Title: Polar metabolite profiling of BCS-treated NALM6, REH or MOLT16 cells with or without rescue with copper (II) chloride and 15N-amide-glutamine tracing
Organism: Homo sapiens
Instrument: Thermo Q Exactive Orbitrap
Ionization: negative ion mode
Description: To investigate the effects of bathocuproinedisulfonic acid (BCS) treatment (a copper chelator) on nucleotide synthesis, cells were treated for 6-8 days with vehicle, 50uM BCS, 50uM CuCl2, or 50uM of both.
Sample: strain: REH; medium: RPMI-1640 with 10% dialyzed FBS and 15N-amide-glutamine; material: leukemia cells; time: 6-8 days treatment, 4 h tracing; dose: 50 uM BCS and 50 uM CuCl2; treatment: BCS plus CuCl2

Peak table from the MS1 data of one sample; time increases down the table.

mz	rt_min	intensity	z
760.515	1.71	7.5e5	1
312.292	1.71	4.4e5	-
810.531	1.71	4.3e5	1
284.260	1.71	4.0e5	-
328.287	1.71	2.0e5	-
826.562	1.71	1.7e5	-
748.528	1.73	1.0e6	-
746.514	1.73	5.4e5	-
764.525	1.73	5.0e5	-
744.556	1.73	3.4e5	-
751.549	1.73	2.9e5	-
892.572	1.73	2.8e5	1
298.943	1.73	2.8e5	-
776.560	1.73	2.7e5	-
787.535	1.73	2.7e5	-
855.596	1.73	1.9e5	-
833.520	1.73	1.7e5	-
284.268	1.75	1.4e6	1
339.200	1.75	8.4e5	-
256.237	1.76	1.9e6	1
297.154	1.76	1.7e6	1
766.542	1.76	1.2e6	-
868.573	1.76	1.0e6	-
722.515	1.76	8.0e5	-
828.577	1.76	5.8e5	-
80.965	1.76	5.2e5	-
866.556	1.76	3.1e5	-
845.574	1.76	3.0e5	-
768.555	1.76	3.0e5	-
912.571	1.76	2.3e5	-
856.607	1.76	2.2e5	-
772.530	1.76	2.0e5	-
749.190	1.76	2.0e5	-
388.062	1.76	2.0e5	-
699.562	1.76	1.8e5	-
830.590	1.76	1.7e5	-
914.587	1.76	1.7e5	-
717.529	1.76	1.6e5	-
895.591	1.76	1.5e5	-
846.588	1.78	1.6e6	1
794.555	1.78	7.5e5	-
793.544	1.78	4.8e5	-
819.560	1.78	4.4e5	-
749.533	1.78	4.3e5	-
241.218	1.78	3.9e5	1
738.509	1.78	3.2e5	1
743.544	1.78	2.9e5	-
313.165	1.78	2.8e5	-
282.281	1.78	2.5e5	1
765.529	1.78	2.4e5	-
269.249	1.78	2.3e5	-
340.204	1.78	2.3e5	-
154.997	1.78	1.5e5	-
289.024	1.78	1.5e5	-
422.761	1.80	2.3e5	-
267.144	1.80	1.7e5	-
821.576	1.81	1.3e6	-
842.556	1.81	8.5e5	1
767.545	1.81	6.3e5	-
750.546	1.81	5.6e5	-
723.519	1.81	3.4e5	-
874.619	1.81	3.1e5	-
698.559	1.81	3.1e5	-
318.998	1.81	2.4e5	-
689.153	1.81	2.2e5	-
700.530	1.81	1.8e5	-
806.556	1.81	1.8e5	-
230.995	1.81	1.8e5	-
312.173	1.82	9.1e5	-
268.984	1.82	2.0e5	-
336.013	1.82	1.9e5	-
381.012	1.83	2.1e6	-
792.540	1.83	1.1e6	-
818.557	1.83	9.1e5	-
870.588	1.83	9.0e5	1
391.025	1.83	6.8e5	-
844.572	1.83	6.5e5	-
281.249	1.83	6.5e5	-
269.213	1.83	5.4e5	1
807.596	1.83	4.4e5	1
798.250	1.83	3.5e5	-
829.581	1.83	3.4e5	-
896.604	1.83	3.2e5	1
122.992	1.83	3.1e5	-
894.588	1.83	2.9e5	-
277.991	1.83	1.9e5	-
422.974	1.85	7.2e5	-
363.979	1.85	2.6e5	-
382.998	1.85	2.5e5	-
308.991	1.85	2.0e5	-
673.482	1.85	1.6e5	-
261.996	1.85	1.5e5	-
353.975	1.85	1.5e5	-
265.029	1.85	1.3e6	1
375.249	1.85	5.8e5	-
420.034	1.85	4.8e5	-
213.187	1.85	4.7e5	-
135.031	1.85	4.1e5	-
423.226	1.85	3.9e5	-
305.019	1.85	3.8e5	-
105.752	1.85	3.3e5	-
179.018	1.85	3.2e5	-
94.115	1.85	3.1e5	-
94.754	1.85	3.0e5	-
337.013	1.85	2.8e5	-
297.244	1.85	2.7e5	-
108.005	1.85	2.6e5	-
299.260	1.85	2.3e5	-
316.011	1.85	2.2e5	-
236.106	1.85	2.2e5	-
873.606	1.85	2.1e5	-
150.016	1.85	2.1e5	-
426.987	1.85	1.9e5	-
253.218	1.85	1.6e5	-
275.980	1.87	1.1e6	-
447.135	1.87	8.3e5	1
485.993	1.87	4.3e5	1
341.061	1.87	1.6e5	-
309.171	1.88	2.2e6	1
408.981	1.88	1.2e6	1
224.003	1.88	6.8e5	-
151.982	1.88	5.0e5	-
869.577	1.88	4.8e5	-
212.003	1.88	4.4e5	-
185.970	1.88	3.7e5	-
716.525	1.88	3.6e5	-
778.561	1.88	3.4e5	-
506.979	1.88	3.4e5	-
279.161	1.88	3.3e5	-
290.991	1.88	3.2e5	-
277.181	1.88	2.4e5	-
852.578	1.88	2.2e5	-
255.089	1.88	2.2e5	-
867.560	1.88	1.8e5	-
804.578	1.88	1.7e5	-
229.987	1.88	1.7e5	-
106.997	1.88	1.5e5	-
182.029	1.88	1.5e5	-
334.002	1.90	2.7e5	-
394.006	1.90	2.3e5	-
283.229	1.90	1.7e5	-
374.246	1.90	2.3e6	-
228.015	1.90	2.1e6	1
364.986	1.90	2.1e6	1
382.006	1.90	2.0e6	1
248.081	1.90	1.4e6	2
276.988	1.90	1.3e6	-
180.014	1.90	1.2e6	-
227.203	1.90	8.6e5	-
259.985	1.90	6.7e5	-
763.562	1.90	6.4e5	-
742.541	1.90	5.0e5	-
854.593	1.90	4.6e5	-
168.968	1.90	4.3e5	-
257.990	1.90	3.9e5	-
422.766	1.90	3.4e5	-
378.811	1.90	3.0e5	-
410.996	1.90	2.8e5	-
849.606	1.90	2.6e5	-
241.073	1.90	2.5e5	-
241.182	1.90	2.4e5	-
860.610	1.90	2.4e5	-
850.999	1.90	2.4e5	-
168.985	1.90	2.2e5	-
255.197	1.90	2.1e5	-
832.986	1.90	1.9e5	-
878.974	1.90	1.8e5	-
416.948	1.90	1.8e5	-
832.572	1.90	1.8e5	-
439.113	1.90	1.8e5	-
815.029	1.90	1.7e5	-
154.986	1.90	1.7e5	-
195.140	1.90	1.7e5	-
277.975	1.90	1.6e5	-
423.236	1.90	1.6e5	-
260.993	1.92	9.2e5	-
379.033	1.92	9.1e5	1
423.027	1.92	8.9e5	-
341.180	1.92	1.7e5	-
199.172	1.93	1.5e6	1
379.027	1.93	6.0e5	1
423.021	1.93	5.8e5	-
274.003	1.93	5.8e5	1
822.580	1.93	4.5e5	-
336.022	1.93	4.3e5	-
872.602	1.93	3.9e5	-
239.130	1.93	3.2e5	-
210.042	1.93	3.2e5	-
352.982	1.93	2.9e5	-
410.979	1.93	2.8e5	-
154.005	1.93	2.0e5	-
223.135	1.93	2.0e5	-
239.061	1.93	1.8e5	-
832.609	1.93	1.7e5	-
267.161	1.93	1.6e5	-
291.161	1.93	1.5e5	-
423.221	1.95	2.0e5	-
379.197	1.95	2.0e5	-
548.968	1.95	1.2e6	-
806.593	1.95	9.3e5	-
848.602	1.95	6.1e5	-
350.013	1.95	3.6e5	-
780.577	1.95	3.6e5	1
205.161	1.95	3.4e5	-
209.156	1.95	2.4e5	-
482.758	1.95	2.3e5	-
283.192	1.95	1.7e5	-
193.161	1.95	1.6e5	-
257.213	1.95	1.5e5	-
456.975	1.98	8.8e5	-
349.978	1.98	5.8e5	-
185.156	1.98	4.8e5	-
271.229	1.98	4.5e5	-
458.971	1.98	3.5e5	-
226.007	1.98	2.7e5	-
227.166	1.98	2.5e5	-
422.772	1.98	2.3e5	-
249.150	1.98	2.2e5	-
269.140	1.98	2.0e5	-
243.197	1.98	1.8e5	-
717.529	1.98	1.8e5	-
378.817	1.98	1.8e5	-
745.560	1.98	1.5e5	-
549.961	2.00	2.1e6	1
158.128	2.00	3.5e5	-
503.975	2.00	2.9e5	-
795.559	2.00	2.9e5	-
764.564	2.00	2.7e5	-
482.255	2.00	2.7e5	-
213.151	2.00	2.6e5	-
639.900	2.00	2.4e5	-
332.976	2.00	2.4e5	-
100.986	2.00	1.9e5	-
225.151	2.00	1.7e5	-
98.025	2.00	1.7e5	-
273.479	2.00	1.7e5	-
300.045	2.00	1.6e5	-
376.974	2.00	1.5e5	-
258.008	2.02	4.0e5	-
393.023	2.02	3.6e5	-
171.140	2.02	1.3e6	-
790.543	2.02	2.4e5	1
457.978	2.02	2.1e5	-
363.081	2.02	1.9e5	-
313.239	2.02	1.7e5	-
140.019	2.02	1.7e5	-
253.145	2.02	1.6e5	-
498.290	2.04	1.9e5	-
138.003	2.05	9.7e5	-
584.358	2.05	2.4e5	-
556.327	2.05	2.3e5	-
251.484	2.05	2.1e5	-
115.042	2.05	1.5e5	-
814.561	2.05	1.5e5	-
333.092	2.07	1.3e6	1
289.102	2.07	4.2e5	-
165.042	2.07	4.1e5	-
201.114	2.07	2.0e5	-
124.024	2.07	1.9e5	-
184.130	2.07	1.6e5	-
169.125	2.07	1.5e5	-
143.109	2.10	1.6e6	1
332.072	2.10	3.5e5	-
229.959	2.10	2.1e5	-
786.531	2.10	1.9e5	-
270.208	2.10	1.7e5	-
168.985	2.10	1.5e5	-
376.062	2.12	4.3e5	1
192.050	2.12	1.8e6	1
242.053	2.12	9.8e5	1
123.017	2.12	4.8e5	-
212.013	2.12	4.3e5	-
172.959	2.12	3.4e5	-
211.135	2.12	2.1e5	-
272.051	2.14	7.4e5	-
316.040	2.14	7.0e5	1
770.055	2.14	8.8e5	-
149.109	2.14	2.6e5	-
448.307	2.14	1.9e5	-
221.083	2.14	1.9e5	-
211.099	2.14	1.6e5	-
279.045	2.16	3.5e5	-
272.063	2.17	1.6e6	-
378.023	2.17	8.4e5	-
303.065	2.17	8.2e5	-
392.289	2.17	5.1e5	1
284.050	2.17	4.8e5	-
165.032	2.17	2.1e5	-
153.992	2.17	2.0e5	-
226.007	2.17	1.9e5	-
254.053	2.19	6.7e5	-
142.101	2.19	4.4e5	-
152.019	2.19	2.2e5	-
299.223	2.19	2.1e5	-
350.017	2.19	1.7e5	-
334.033	2.19	1.6e5	-
366.064	2.21	2.0e5	-
228.023	2.21	2.0e5	-
413.065	2.21	1.7e5	-
391.286	2.22	1.9e6	-
457.054	2.22	6.2e5	1
197.997	2.22	3.5e5	-
273.066	2.22	2.6e5	-
304.057	2.22	2.4e5	-
285.208	2.24	3.5e5	1
393.981	2.24	2.9e5	1
269.077	2.24	1.9e5	-
771.058	2.24	3.5e5	1
438.992	2.24	2.8e5	-
348.057	2.24	2.2e5	-
136.042	2.24	1.6e5	-
129.094	2.27	1.3e6	-
268.073	2.27	1.3e6	-
295.898	2.27	3.1e5	-
738.509	2.27	1.8e5	-
83.025	2.27	1.5e5	-
228.161	2.29	8.8e5	-
379.027	2.29	3.1e5	-
860.609	2.29	1.7e5	-
88.988	2.29	1.7e5	-
153.024	2.31	3.4e5	-
135.094	2.34	3.4e5	-
570.040	2.34	3.0e5	1
226.182	2.34	2.9e5	-
185.988	2.34	2.5e5	-
271.192	2.36	2.8e5	-
561.971	2.36	1.7e5	1
246.089	2.36	1.6e5	-
276.012	2.36	1.4e6	-
171.104	2.36	7.0e5	-
151.011	2.36	6.9e5	-
277.010	2.36	5.4e5	-
300.158	2.36	2.3e5	-
547.079	2.36	2.2e5	-
691.067	2.36	1.5e5	-
627.051	2.38	1.7e5	-
446.972	2.39	1.2e6	-
503.983	2.39	1.0e6	1
458.068	2.39	5.7e5	1
176.037	2.39	4.4e5	-
164.060	2.39	2.7e5	-
206.058	2.39	2.7e5	-
323.035	2.39	2.6e5	-
204.079	2.39	2.3e5	-
207.013	2.39	2.2e5	-
185.029	2.39	1.6e5	-
400.061	2.39	1.5e5	-
560.993	2.41	4.7e5	1
527.034	2.41	4.6e5	1
255.061	2.41	3.8e5	1
623.980	2.41	1.7e5	-
277.029	2.41	2.3e6	1
125.989	2.41	2.2e6	-
141.984	2.41	1.9e6	-
279.992	2.41	1.5e6	1
703.997	2.41	1.2e6	1
126.997	2.41	1.1e6	-
197.013	2.41	6.4e5	-
127.986	2.41	5.9e5	-
206.005	2.41	5.1e5	-
143.981	2.41	4.7e5	-
128.994	2.41	4.5e5	-
276.513	2.41	4.2e5	-
183.104	2.41	3.7e5	-
149.062	2.41	2.5e5	-
267.063	2.41	2.1e5	-
277.512	2.41	1.7e5	-
334.051	2.43	1.3e6	1
561.149	2.43	2.9e5	-
396.034	2.43	2.8e5	-
312.996	2.43	2.7e5	-
255.161	2.43	2.3e5	-
505.122	2.43	1.7e5	-
515.982	2.44	1.7e6	1
167.047	2.44	1.3e6	-
134.050	2.44	1.2e6	-
150.045	2.44	1.2e6	-
253.047	2.44	1.2e6	-
122.026	2.44	1.1e6	-
117.048	2.44	9.9e5	-
491.106	2.44	8.5e5	1
105.047	2.44	8.4e5	-
137.037	2.44	8.2e5	-
584.110	2.44	7.6e5	1
129.057	2.44	6.6e5	-
94.030	2.44	5.4e5	-
243.161	2.44	5.0e5	-
139.053	2.44	4.8e5	-
108.066	2.44	4.4e5	-
677.051	2.44	3.7e5	-
173.119	2.44	3.6e5	-
238.050	2.44	3.2e5	-
257.177	2.44	3.0e5	-
373.992	2.44	2.9e5	-
260.050	2.44	2.8e5	-
119.027	2.44	2.8e5	-
513.067	2.44	2.7e5	-
435.063	2.44	2.2e5	-
229.145	2.44	2.2e5	-
749.533	2.44	2.1e5	-
